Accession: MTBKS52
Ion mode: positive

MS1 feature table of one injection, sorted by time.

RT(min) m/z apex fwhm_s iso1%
15.20 286.915 2.1e1 4 -
15.20 105.958 1.8e1 8 -
15.20 580.585 3.7e1 8 -
15.20 646.631 2.5e1 5 -
15.20 494.820 2.1e1 7 -
15.20 577.560 1.9e1 4 -
15.20 102.511 1.6e1 5 -
15.21 110.021 5.3e1 35 -
15.21 101.014 3.7e1 6 -
15.21 538.540 3.6e1 6 -
15.21 114.019 2.8e1 19 -
15.21 158.970 2.3e1 10 -
15.21 146.984 2.1e1 3 -
15.21 647.635 1.7e1 7 -
15.22 115.969 5.8e1 26 -
15.22 505.252 2.4e1 4 -
15.22 256.920 2.1e1 7 -
15.22 533.493 2.0e1 4 -
15.22 650.653 1.9e1 10 -
15.22 266.123 1.8e1 3 -
15.22 553.547 1.6e1 4 -
15.22 467.276 1.6e1 6 -
15.23 100.014 6.0e1 46 -
15.23 145.961 4.7e1 11 -
15.23 101.510 4.4e1 37 -
15.23 824.570 2.8e1 5 -
15.23 632.621 2.7e1 11 -
15.23 560.523 2.6e1 12 -
15.23 273.131 2.5e1 4 -
15.24 634.641 2.9e1 6 -
15.24 605.586 2.2e1 7 -
15.24 558.512 2.1e1 3 -
15.24 492.449 1.6e1 5 -
15.24 207.025 1.5e1 4 -
15.25 566.572 4.2e1 7 46
15.25 156.994 2.4e1 5 -
15.25 825.561 1.7e1 4 -
15.26 146.986 3.0e1 4 -
15.26 539.539 2.2e1 11 -
15.26 664.678 1.9e1 4 -
15.26 568.585 3.5e1 4 -
15.26 113.969 2.9e1 24 -
15.26 591.569 2.3e1 8 -
15.26 338.351 2.2e1 5 -
15.26 535.502 1.9e1 3 -
15.26 678.706 1.9e1 4 -
15.26 470.474 1.5e1 10 -
15.26 633.641 1.5e1 3 -
15.27 313.275 5.3e1 6 -
15.27 284.919 3.7e1 13 -
15.27 608.619 3.6e1 5 -
15.27 508.491 2.8e1 3 -
15.27 494.474 2.8e1 11 -
15.27 617.595 2.1e1 7 -
15.27 498.513 1.9e1 6 -
15.27 556.580 1.7e1 3 -
15.27 518.474 1.6e1 5 -
15.27 511.506 1.6e1 8 -
15.28 520.488 2.5e1 6 -
15.28 616.587 2.5e1 10 -
15.28 482.484 2.5e1 4 -
15.28 532.505 2.1e1 9 -
15.29 223.996 5.5e1 17 -
15.29 144.990 5.4e1 4 -
15.29 165.995 5.0e1 22 -
15.29 606.602 4.3e1 8 -
15.29 576.558 3.2e1 12 -
15.29 660.643 2.3e1 3 -
15.29 563.546 2.2e1 6 -
15.29 658.647 1.9e1 2 -
15.29 339.292 1.8e1 4 -
15.30 571.477 3.0e1 4 -
15.30 624.650 2.5e1 8 -
15.30 560.143 2.3e1 4 -
15.30 649.650 1.6e1 5 -
15.31 371.106 3.9e1 4 -
15.31 596.283 3.6e1 5 -
15.31 559.136 3.3e1 6 -
15.31 568.591 2.5e1 3 -
15.31 615.261 2.3e1 4 -
15.31 156.999 1.9e1 4 -
15.31 137.971 1.7e1 17 -
15.31 550.540 4.4e1 5 -
15.31 101.011 3.8e1 10 -
15.31 562.545 3.3e1 7 -
15.31 357.293 2.9e1 7 -
15.31 558.507 2.5e1 6 -
15.31 607.601 2.0e1 3 -
15.31 652.677 1.9e1 4 -
15.31 555.570 1.5e1 6 -
15.32 524.529 3.5e1 5 -
15.32 634.631 3.3e1 6 -
15.32 636.645 3.2e1 3 -
15.32 662.657 2.9e1 5 -
15.32 648.641 2.9e1 5 -
15.32 610.625 2.8e1 4 -
15.32 498.505 2.7e1 6 -
15.32 676.680 2.2e1 4 -
15.32 167.993 2.0e1 2 -
15.32 113.522 1.8e1 13 -
